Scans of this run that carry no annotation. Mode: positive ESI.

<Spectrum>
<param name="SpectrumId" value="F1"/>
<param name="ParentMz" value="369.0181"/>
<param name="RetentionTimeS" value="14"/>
<peak_mz>349.0986 365.1043 366.0380 366.1080 367.1105</peak_mz>
<intensity>3 8 4 81 100</intensity>
</Spectrum>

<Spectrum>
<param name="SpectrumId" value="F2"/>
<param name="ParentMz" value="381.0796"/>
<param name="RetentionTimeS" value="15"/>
<peak_mz>381.0080 381.0796</peak_mz>
<intensity>2 100</intensity>
</Spectrum>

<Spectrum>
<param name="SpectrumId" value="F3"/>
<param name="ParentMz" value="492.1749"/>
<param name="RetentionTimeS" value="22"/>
<peak_mz>102.0555 104.0532 113.0344 130.0493 133.0317 134.0346 148.0606 150.0585 151.0608 152.0543</peak_mz>
<intensity>4 24 6 3 41 3 5 100 8 5</intensity>
</Spectrum>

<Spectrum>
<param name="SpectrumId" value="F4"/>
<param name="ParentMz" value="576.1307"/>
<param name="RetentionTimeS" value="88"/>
<peak_mz>210.0424 228.0527 236.0233 254.0338 272.0442 327.1039 345.1124 397.0731 415.0816 416.0826</peak_mz>
<intensity>28 24 43 100 40 25 28 29 84 23</intensity>
</Spectrum>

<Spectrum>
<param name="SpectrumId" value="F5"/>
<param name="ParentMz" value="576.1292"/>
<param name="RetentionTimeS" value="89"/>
<peak_mz>105.0337 210.0437 228.0549 236.0226 254.0341 272.0449 327.1039 345.1134 397.0717 415.0817</peak_mz>
<intensity>15 26 25 38 100 35 20 22 20 84</intensity>
</Spectrum>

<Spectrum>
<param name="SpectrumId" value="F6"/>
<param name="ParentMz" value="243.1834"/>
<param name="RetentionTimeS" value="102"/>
<peak_mz>85.0295 116.0499 129.0820 133.0503 144.1013 161.0439 162.0541 187.0939</peak_mz>
<intensity>100 5 5 5 14 6 28 10</intensity>
</Spectrum>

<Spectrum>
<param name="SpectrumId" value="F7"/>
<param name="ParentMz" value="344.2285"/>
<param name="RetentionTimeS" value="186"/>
<peak_mz>89.0603 97.0310 107.0693 133.0871 145.0445 177.1155 195.1183 327.1993</peak_mz>
<intensity>100 5 5 76 8 19 5 8</intensity>
</Spectrum>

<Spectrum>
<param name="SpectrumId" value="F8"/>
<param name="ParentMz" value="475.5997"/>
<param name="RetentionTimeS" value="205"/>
<peak_mz>86.0982 102.0555 129.1001 175.1192 216.1210 226.1138 255.1459 272.1715 273.1725 337.1533</peak_mz>
<intensity>14 7 11 34 6 6 18 100 17 9</intensity>
</Spectrum>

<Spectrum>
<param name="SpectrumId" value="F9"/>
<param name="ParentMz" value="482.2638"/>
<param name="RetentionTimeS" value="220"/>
<peak_mz>110.0714 129.1015 136.0765 185.1687 287.1558 388.1808 482.2642</peak_mz>
<intensity>24 66 25 23 25 23 100</intensity>
</Spectrum>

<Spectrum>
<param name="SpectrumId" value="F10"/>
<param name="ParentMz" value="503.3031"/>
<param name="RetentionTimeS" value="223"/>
<peak_mz>89.0608 129.1000 131.0694 133.0854 134.0901 173.1283 175.0948 177.1126 178.1164 183.1492</peak_mz>
<intensity>72 6 4 100 9 7 4 22 5 6</intensity>
</Spectrum>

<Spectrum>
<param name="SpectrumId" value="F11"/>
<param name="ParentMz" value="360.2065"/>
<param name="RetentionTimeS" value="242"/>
<peak_mz>89.0613 133.0834 177.1117 181.0376 202.1075 216.1243 218.0990 240.1116 251.0757 337.1727</peak_mz>
<intensity>71 52 100 47 67 49 45 53 49 45</intensity>
</Spectrum>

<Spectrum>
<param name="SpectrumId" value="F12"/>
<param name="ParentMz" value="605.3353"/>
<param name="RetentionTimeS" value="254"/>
<peak_mz>129.0659 188.1032 216.0980 217.1013 233.1285 242.1142 261.1241 287.1354 288.1376 355.1976</peak_mz>
<intensity>9 9 100 10 14 7 18 82 12 8</intensity>
</Spectrum>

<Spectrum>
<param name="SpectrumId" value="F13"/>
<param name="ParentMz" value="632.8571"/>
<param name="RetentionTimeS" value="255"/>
<peak_mz>155.0805 169.1335 181.0979 199.1096 209.0929 227.1024 280.1654 308.1623 326.1703 632.8539</peak_mz>
<intensity>53 54 57 77 100 61 85 63 39 39</intensity>
</Spectrum>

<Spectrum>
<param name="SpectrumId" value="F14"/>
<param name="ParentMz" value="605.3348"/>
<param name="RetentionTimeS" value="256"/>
<peak_mz>129.0645 136.0760 188.1032 216.0980 217.0999 233.1288 242.1156 261.1241 287.1351 288.1366</peak_mz>
<intensity>7 8 11 100 9 18 8 21 71 11</intensity>
</Spectrum>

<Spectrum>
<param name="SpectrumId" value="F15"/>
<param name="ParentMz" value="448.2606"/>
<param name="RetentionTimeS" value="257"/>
<peak_mz>80.0543 89.0603 124.0830 133.0852 136.0721 146.0904 177.1130 251.0792 321.1295</peak_mz>
<intensity>14 67 15 100 13 15 36 17 12</intensity>
</Spectrum>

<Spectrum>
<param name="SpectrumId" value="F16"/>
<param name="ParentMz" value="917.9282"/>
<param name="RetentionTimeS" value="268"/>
<peak_mz>129.1024 159.0932 372.1874 393.1814 495.2014 513.2137 521.2383 843.4031 843.9039 917.9279</peak_mz>
<intensity>20 5 4 12 4 5 4 9 9 100</intensity>
</Spectrum>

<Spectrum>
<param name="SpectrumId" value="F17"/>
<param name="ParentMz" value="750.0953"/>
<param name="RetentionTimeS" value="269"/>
<peak_mz>120.0820 169.1342 185.1648 191.1194 197.1292 213.1601 226.1191 279.1707 310.2104 354.2131</peak_mz>
<intensity>100 48 67 26 34 30 23 34 23 18</intensity>
</Spectrum>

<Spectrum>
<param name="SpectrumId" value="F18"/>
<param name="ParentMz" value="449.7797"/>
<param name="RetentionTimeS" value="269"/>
<peak_mz>70.0669 86.0988 142.0961 155.0788 197.1056 214.1309 413.2322 430.2543 431.2613 441.2179</peak_mz>
<intensity>19 31 14 12 17 29 23 100 27 13</intensity>
</Spectrum>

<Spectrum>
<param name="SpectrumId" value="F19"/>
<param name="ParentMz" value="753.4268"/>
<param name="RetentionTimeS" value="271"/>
<peak_mz>169.1339 197.1278 212.1023 229.1556 230.1133 258.1083 624.8771 625.3781 744.4213 753.4273</peak_mz>
<intensity>100 42 43 78 65 58 59 45 46 40</intensity>
</Spectrum>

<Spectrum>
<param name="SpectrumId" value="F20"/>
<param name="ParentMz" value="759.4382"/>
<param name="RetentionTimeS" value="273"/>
<peak_mz>89.0608 120.0816 133.0857 169.1321 177.1117 185.1644 213.1610 226.1185 279.1698 453.2805</peak_mz>
<intensity>33 100 57 35 35 67 34 32 39 20</intensity>
</Spectrum>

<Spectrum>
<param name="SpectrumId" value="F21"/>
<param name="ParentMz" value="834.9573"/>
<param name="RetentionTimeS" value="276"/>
<peak_mz>136.0767 169.1327 181.0969 197.1281 229.1539 292.1292 421.1714 624.8751 625.3748 834.9583</peak_mz>
<intensity>61 27 43 37 67 100 81 31 28 81</intensity>
</Spectrum>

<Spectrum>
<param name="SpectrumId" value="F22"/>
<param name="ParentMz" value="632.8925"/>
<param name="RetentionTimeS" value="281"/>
<peak_mz>86.0968 183.1494 185.1653 211.1451 213.1584 342.2383 404.7285 461.2699 510.8049 511.3058</peak_mz>
<intensity>18 53 100 43 41 57 36 28 32 25</intensity>
</Spectrum>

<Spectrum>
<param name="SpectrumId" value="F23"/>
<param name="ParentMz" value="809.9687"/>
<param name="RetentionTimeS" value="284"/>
<peak_mz>169.1338 197.1297 230.1141 258.1091 342.2383 681.4144 681.9187 800.9663 801.4621 809.9673</peak_mz>
<intensity>86 63 94 72 59 100 67 52 60 93</intensity>
</Spectrum>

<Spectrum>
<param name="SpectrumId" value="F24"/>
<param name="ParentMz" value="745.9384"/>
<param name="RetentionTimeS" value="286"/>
<peak_mz>183.1500 199.1087 209.0910 211.1450 227.1029 280.1663 326.1714 342.2388 393.2493 745.9407</peak_mz>
<intensity>62 49 48 49 42 59 43 100 46 95</intensity>
</Spectrum>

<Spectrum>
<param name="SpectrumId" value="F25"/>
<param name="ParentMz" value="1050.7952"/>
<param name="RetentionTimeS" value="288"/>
<peak_mz>157.1342 244.0932 299.1723 389.1807 428.2146 541.2946 928.5001 955.5137 956.0132 956.5209</peak_mz>
<intensity>46 50 40 60 100 40 51 80 89 50</intensity>
</Spectrum>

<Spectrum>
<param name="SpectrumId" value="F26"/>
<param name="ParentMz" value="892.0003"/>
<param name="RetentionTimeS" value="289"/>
<peak_mz>136.0758 169.1346 181.0977 197.1277 292.1294 342.2388 421.1716 681.4151 681.9200 891.9977</peak_mz>
<intensity>49 21 41 22 100 39 68 27 19 67</intensity>
</Spectrum>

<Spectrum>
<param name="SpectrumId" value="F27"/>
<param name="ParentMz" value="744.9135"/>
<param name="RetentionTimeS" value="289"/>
<peak_mz>169.1337 197.1283 229.1543 338.1350 409.2077 410.2103 437.2039 438.2054 550.2872 624.8780</peak_mz>
<intensity>74 27 100 58 48 12 61 18 14 15</intensity>
</Spectrum>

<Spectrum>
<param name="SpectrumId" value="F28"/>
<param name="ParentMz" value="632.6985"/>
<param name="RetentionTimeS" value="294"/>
<peak_mz>70.0669 86.0975 136.0755 181.0952 197.1295 230.1140 249.1583 258.1086 292.1302 405.2154</peak_mz>
<intensity>22 22 100 37 17 17 30 17 25 20</intensity>
</Spectrum>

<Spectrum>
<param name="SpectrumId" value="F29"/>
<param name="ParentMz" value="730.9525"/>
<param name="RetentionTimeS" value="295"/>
<peak_mz>169.1331 197.1286 231.1712 310.2143 510.8048 559.3307 559.8340 615.8730 616.3713 730.9524</peak_mz>
<intensity>100 81 34 20 35 27 19 27 25 50</intensity>
</Spectrum>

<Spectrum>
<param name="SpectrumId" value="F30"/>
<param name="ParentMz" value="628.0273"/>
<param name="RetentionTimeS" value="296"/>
<peak_mz>86.0968 136.0753 169.1330 181.0977 197.1290 231.1705 275.1019 292.1284 293.1313 421.1729</peak_mz>
<intensity>31 100 26 45 21 42 17 61 16 29</intensity>
</Spectrum>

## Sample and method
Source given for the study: food metagenome
MS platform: maXis
Preparation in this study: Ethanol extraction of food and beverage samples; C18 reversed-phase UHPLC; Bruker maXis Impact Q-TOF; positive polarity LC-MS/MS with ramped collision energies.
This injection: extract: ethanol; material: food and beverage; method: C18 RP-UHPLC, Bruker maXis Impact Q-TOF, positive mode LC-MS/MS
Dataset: Global Foodomics dataset 3500
